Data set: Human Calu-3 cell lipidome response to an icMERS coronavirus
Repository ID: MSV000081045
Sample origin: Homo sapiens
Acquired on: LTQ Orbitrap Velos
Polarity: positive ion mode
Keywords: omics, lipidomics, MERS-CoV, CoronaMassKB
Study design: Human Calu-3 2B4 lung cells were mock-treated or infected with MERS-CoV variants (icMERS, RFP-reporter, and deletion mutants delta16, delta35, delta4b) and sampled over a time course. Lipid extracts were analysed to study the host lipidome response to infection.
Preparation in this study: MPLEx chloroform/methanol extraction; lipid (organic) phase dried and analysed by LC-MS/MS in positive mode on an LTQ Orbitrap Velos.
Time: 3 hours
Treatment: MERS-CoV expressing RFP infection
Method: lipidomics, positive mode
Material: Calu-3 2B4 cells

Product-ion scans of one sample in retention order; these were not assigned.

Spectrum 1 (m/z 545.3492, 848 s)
{"ms2": [[149.1565,10.2],[184.1320,21.1],[208.0700,41.9],[224.1122,13.3],[266.1898,15.6],[328.1284,9.7],[363.4080,10.4],[385.1909,10.0],[400.3035,12.4],[405.4003,20.9],[413.1768,9.5],[441.3887,36.8],[443.5372,16.0],[447.3008,12.7],[451.3687,11.0],[461.0976,12.3],[464.1963,23.1],[473.6553,15.1],[485.3229,13.9],[487.4699,36.3],[500.4503,24.0],[501.3196,32.2],[510.2116,11.4],[521.6865,13.8],[523.8623,11.3],[527.3021,37.0],[528.3215,100.0],[536.2378,25.0]]}

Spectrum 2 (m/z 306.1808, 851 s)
{"ms2": [[95.0847,3.1],[123.0812,2.3],[137.0976,3.7],[142.0051,2.8],[151.0923,2.4],[165.1746,5.0],[170.0763,4.2],[177.1418,4.1],[182.1489,3.0],[183.0133,2.6],[184.0904,7.7],[191.1454,5.1],[193.1695,4.2],[198.1140,6.4],[205.1187,3.0],[210.1703,7.1],[212.1484,2.9],[222.1046,14.4],[223.0858,11.2],[224.2140,9.3],[233.1411,3.2],[236.1498,7.7],[247.2547,3.0],[250.1688,5.2],[271.1981,42.8],[288.3122,12.0],[289.2223,100.0],[290.2601,4.4]]}

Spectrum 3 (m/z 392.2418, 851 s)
{"ms2": [[128.9532,2.0],[207.1127,8.0],[224.1398,4.6],[289.1779,3.2],[290.1818,9.7],[306.1806,8.8],[307.1843,26.3],[308.1963,100.0],[374.2434,34.7],[392.2469,23.9]]}

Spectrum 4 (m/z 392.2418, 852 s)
{"ms2": [[149.0167,2.5],[290.2004,12.5],[306.2667,4.8],[307.2551,12.8],[308.2136,37.2],[309.2170,5.1],[374.3035,100.0],[375.3627,3.1]]}

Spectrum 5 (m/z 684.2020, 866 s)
{"ms2": [[147.0658,8.1],[149.0449,29.2],[167.0555,3.6],[207.0323,8.1],[221.0845,44.6],[223.0636,6.8],[225.0432,30.0],[239.0953,16.1],[266.9998,6.8],[281.0511,16.4],[285.0097,17.1],[295.1045,3.4],[299.0618,12.7],[324.9889,2.0],[341.0179,100.0],[355.0701,72.5],[359.0287,81.3],[400.9842,16.8],[415.0379,4.3],[418.9930,4.8],[429.0886,36.7],[475.0030,5.6]]}

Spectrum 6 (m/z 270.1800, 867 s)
{"ms2": [[95.0854,1.0],[102.0912,1.9],[143.9085,0.8],[152.9007,0.9],[167.1237,1.1],[229.9248,2.0],[270.1808,100.0]]}

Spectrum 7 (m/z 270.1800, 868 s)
{"ms2": [[81.9490,4.1],[88.0562,4.1],[99.0974,9.8],[101.8955,3.9],[116.1115,4.3],[127.1295,3.7],[128.1184,3.2],[130.1359,3.4],[135.0626,3.6],[138.0519,6.9],[142.0729,5.3],[165.0719,7.8],[167.1220,4.2],[169.1195,5.0],[184.0930,5.2],[185.0975,5.0],[192.1853,4.2],[198.1901,3.9],[207.0620,9.2],[212.1778,3.3],[216.0887,3.6],[217.2438,9.7],[225.2261,3.5],[227.2157,5.8],[228.2018,9.4],[235.2615,42.2],[252.1523,100.0],[253.2274,57.2]]}

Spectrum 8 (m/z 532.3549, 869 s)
{"ms2": [[128.9541,3.1],[319.1058,2.4],[375.1721,100.0],[431.2342,84.7],[487.2971,31.2],[532.3605,5.8]]}

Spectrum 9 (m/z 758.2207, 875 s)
{"ms2": [[147.0657,15.3],[149.0449,49.8],[167.0556,5.1],[178.0587,2.7],[184.0733,16.3],[207.0316,4.4],[221.0844,49.7],[223.0643,4.5],[225.0433,25.9],[239.0941,14.8],[266.9993,5.8],[281.0512,100.0],[285.0097,10.3],[295.1011,2.9],[299.0617,66.0],[326.9656,14.1],[341.0176,63.7],[344.9775,15.1],[355.0707,42.6],[359.0284,48.0],[400.9831,5.2],[415.0371,49.2],[429.0891,15.5],[464.1764,3.0],[475.0036,5.8],[503.1145,3.1],[510.6240,2.7],[724.9075,3.1]]}

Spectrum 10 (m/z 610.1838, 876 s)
{"ms2": [[127.9355,2.3],[128.9538,3.5],[147.0656,12.4],[149.0449,37.2],[167.0547,5.4],[221.0843,60.4],[225.0418,4.8],[239.0947,18.7],[266.9988,37.2],[268.9794,2.5],[281.0510,45.6],[285.0095,75.7],[297.0316,2.5],[299.0616,30.2],[326.9653,8.1],[339.0313,3.0],[344.9771,7.9],[355.0699,100.0],[400.9844,36.9],[415.0374,10.3],[418.9949,11.4]]}

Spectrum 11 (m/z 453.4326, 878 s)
{"ms2": [[181.1175,5.3],[226.2677,48.4],[227.2106,100.0],[228.2432,68.0],[242.0554,9.7],[251.1131,8.8],[257.1802,6.2],[263.3156,8.1],[311.2844,15.5],[312.2817,81.0],[328.2993,5.7],[335.2843,13.3],[356.1879,7.1],[369.1289,16.6],[371.1756,13.0],[375.2903,5.3],[379.3849,7.9],[393.3259,17.6],[395.1964,16.1],[399.2370,9.6],[407.4051,8.2],[409.2823,22.7],[411.1976,21.7],[417.4279,23.0],[422.0864,7.0],[435.3664,69.7],[436.4058,33.5],[437.3287,21.7]]}

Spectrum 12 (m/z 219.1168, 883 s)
{"ms2": [[89.0438,5.8],[91.0449,100.0],[125.1375,2.1],[135.1427,14.2],[137.1597,3.1],[141.0819,66.5],[145.0840,6.0],[149.0505,8.8],[155.0824,6.4],[159.1153,15.9],[161.0314,3.6],[163.1261,16.1],[164.1492,4.2],[173.1855,2.5],[174.1414,3.2],[177.1566,9.4],[178.1090,11.7],[191.2059,9.6],[201.1774,33.6],[219.1164,90.7]]}
